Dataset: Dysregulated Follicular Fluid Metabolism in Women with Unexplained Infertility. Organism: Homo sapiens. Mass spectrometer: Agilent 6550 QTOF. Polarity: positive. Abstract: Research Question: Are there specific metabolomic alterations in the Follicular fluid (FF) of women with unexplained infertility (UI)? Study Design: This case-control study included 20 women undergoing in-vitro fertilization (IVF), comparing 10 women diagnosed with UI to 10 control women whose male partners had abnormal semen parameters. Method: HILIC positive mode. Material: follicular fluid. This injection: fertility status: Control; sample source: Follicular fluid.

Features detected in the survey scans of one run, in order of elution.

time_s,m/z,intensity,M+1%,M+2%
410,423.2300,6.3e3,-,-
410,673.3618,6.1e3,-,-
410,560.3140,6.1e3,-,-
410,438.2689,6.0e3,-,-
410,466.2670,5.9e3,-,-
410,216.9201,5.9e3,-,-
410,535.2860,5.5e3,-,-
410,631.3504,5.3e3,-,-
410,426.2695,5.3e3,-,-
410,659.3467,5.1e3,-,-
410,704.4036,5.0e3,-,-
410,403.1952,4.8e3,-,-
410,128.1165,4.8e3,-,-
410,221.0191,4.8e3,-,-
410,607.3542,4.5e3,-,-
410,645.3660,4.4e3,-,-
410,649.3646,4.3e3,-,-
410,394.2448,4.1e3,-,-
410,616.3043,4.1e3,-,-
410,160.0956,3.9e3,-,-
410,689.3580,3.9e3,-,-
410,142.1320,3.9e3,-,-
410,277.1168,3.6e3,-,-
410,367.2320,3.2e3,-,-
410,608.3464,3.2e3,-,-
410,388.1467,3.0e3,-,-
410,676.4054,2.9e3,-,-
410,632.3404,2.8e3,-,-
410,346.1748,2.7e3,-,-
410,310.1769,2.6e3,-,-
410,366.2080,2.5e3,-,-
410,603.3554,2.4e3,-,-
410,539.3217,2.3e3,-,-
413,113.1059,8.7e3,-,-
413,210.0889,4.2e3,-,-
413,100.1106,2.2e3,-,-
416,217.1671,8.9e3,-,-
416,242.2812,7.9e3,-,-
416,188.1042,7.0e3,-,-
416,294.1514,6.9e3,-,-
416,135.0454,6.9e3,-,-
416,316.1333,4.5e3,-,-
416,266.1186,3.2e3,-,-
420,169.0950,2.8e3,-,-
420,293.1487,2.1e3,-,-
423,252.1594,6.2e3,-,-
423,356.1695,3.7e3,-,-
423,215.1364,2.8e3,-,-
427,160.1063,5.3e3,-,-
427,115.0494,4.9e3,-,-
427,462.2685,2.3e3,-,-
427,166.0834,2.3e3,-,-
431,300.1532,6.2e3,-,-
431,382.2032,5.4e3,-,-
431,367.1454,5.4e3,-,-
431,342.1361,5.3e3,-,-
431,164.0273,4.7e3,-,-
431,310.1258,4.1e3,-,-
431,550.3308,3.7e3,55,-
431,328.1350,3.6e3,-,-
431,260.1943,3.3e3,-,-
431,451.2220,3.2e3,-,-
431,510.3095,2.9e3,-,-
431,438.2365,2.9e3,-,-
431,439.2685,2.4e3,-,-
431,595.3599,2.4e3,-,-
431,308.2129,2.1e3,-,-
431,562.3308,2.1e3,-,-
431,367.2316,2.0e3,-,-
431,282.1506,2.0e3,-,-
431,708.4028,2.0e3,-,-
431,161.1623,2.0e3,-,-
431,666.4176,1.7e3,-,-
434,409.2071,8.1e3,-,-
434,360.1494,7.9e3,-,-
434,116.1055,7.5e3,-,-
434,468.2475,7.3e3,-,-
434,262.0700,7.1e3,-,-
434,582.3244,7.1e3,43,-
434,566.3273,6.8e3,41,-
434,597.3681,6.7e3,35,-
434,625.3649,6.5e3,36,-
434,523.2865,6.5e3,35,-
434,112.0750,6.3e3,-,-
434,526.3304,6.1e3,34,-
434,380.1852,6.1e3,-,-
434,366.1652,6.0e3,-,-
434,205.1520,6.0e3,-,-
434,568.3425,5.9e3,-,-
434,439.2170,5.8e3,-,-
434,246.1785,5.7e3,-,-
434,340.1878,5.3e3,-,-
434,324.1510,5.3e3,-,-
434,411.2234,5.2e3,-,-
434,360.2204,5.0e3,-,-
434,538.3293,4.8e3,-,-
434,668.4055,4.8e3,44,-
434,436.1380,4.7e3,-,-
434,480.2441,4.5e3,-,-
434,437.2398,4.5e3,-,-
434,455.1141,4.4e3,-,-
434,537.5294,4.4e3,-,-
434,637.3663,4.2e3,-,-
434,159.1109,4.1e3,-,-
434,157.1422,4.0e3,-,-
434,623.3816,3.9e3,-,-
434,311.1610,3.9e3,-,-
434,680.4053,3.9e3,-,-
434,596.3404,3.9e3,-,-
434,465.2789,3.8e3,-,-
434,238.1078,3.8e3,-,-
434,366.2023,3.8e3,-,-
434,682.4203,3.7e3,-,-
434,739.4428,3.7e3,-,-
434,611.3810,3.7e3,-,-
434,696.4041,3.7e3,-,-
434,224.1286,3.7e3,-,-
434,552.3450,3.6e3,-,-
434,289.1189,3.4e3,-,-
434,492.2434,3.4e3,-,-
434,653.3626,3.4e3,-,-
434,651.3796,3.4e3,-,-
434,321.1601,3.4e3,-,-
434,295.1297,3.4e3,-,-
434,640.4016,3.1e3,-,-
434,425.2553,3.1e3,-,-
434,694.4193,3.0e3,-,-
434,309.1797,3.0e3,-,-
434,565.5603,2.9e3,-,-
434,608.3408,2.9e3,-,-
434,565.3007,2.9e3,-,-
434,426.2148,2.8e3,-,-
434,491.2953,2.8e3,-,-
434,753.4573,2.8e3,-,-
434,710.4166,2.7e3,-,-
434,553.2976,2.7e3,-,-
434,286.1304,2.6e3,-,-
434,437.2014,2.6e3,-,-
434,539.3232,2.6e3,-,-
434,621.3681,2.5e3,-,-
434,404.1423,2.5e3,-,-
434,157.1032,2.5e3,-,-
434,101.1056,2.4e3,-,-
434,478.2662,2.4e3,-,-
434,226.1126,2.3e3,-,-
434,667.3756,2.2e3,-,-
434,521.2715,2.2e3,-,-
434,551.2814,2.2e3,-,-
434,498.3062,2.1e3,-,-
434,765.4565,2.0e3,-,-
434,210.1327,2.0e3,-,-
434,408.1918,2.0e3,-,-
434,417.1735,1.9e3,-,-
434,295.1641,1.8e3,-,-
434,335.1803,1.8e3,-,-
434,521.3059,1.8e3,-,-
434,384.2587,1.8e3,-,-
434,722.4179,1.8e3,-,-
434,564.3460,1.7e3,-,-
434,549.3025,1.6e3,-,-
434,490.2609,1.5e3,-,-
437,495.2897,9.0e3,30,-
437,204.0662,8.2e3,-,-
437,425.2040,7.6e3,-,-
437,263.1023,7.5e3,-,-
437,466.2653,7.3e3,-,-
437,159.0455,7.2e3,-,-
437,422.2369,7.0e3,-,-
437,494.2612,6.9e3,-,-
437,537.3026,5.8e3,-,-
437,172.1057,5.7e3,-,-
437,609.3671,5.3e3,45,-
437,376.1478,5.1e3,-,-
437,250.9851,5.0e3,-,-
437,109.0748,5.0e3,-,-
437,266.1024,5.0e3,-,-
437,131.0879,4.9e3,-,-
437,114.1008,4.8e3,-,-
437,126.1004,4.8e3,-,-
437,205.1200,4.7e3,-,-
437,381.2115,4.5e3,-,-
437,176.0719,4.3e3,-,-
437,455.2948,4.1e3,-,-
437,539.2821,4.1e3,-,-
437,639.3804,4.0e3,-,-
437,427.1951,3.9e3,-,-
437,536.3162,3.9e3,-,-
437,594.3238,3.7e3,-,-
437,482.2614,3.6e3,-,-
437,394.2428,3.6e3,-,-
437,153.0642,3.5e3,-,-
437,199.1159,3.5e3,-,-
437,435.2266,3.5e3,-,-
437,156.1376,3.4e3,-,-
437,540.3427,3.2e3,-,-
437,177.0575,3.2e3,-,-
437,388.1461,3.1e3,-,-
437,479.2919,2.9e3,-,-
437,652.4032,2.9e3,-,-
437,607.3517,2.8e3,-,-
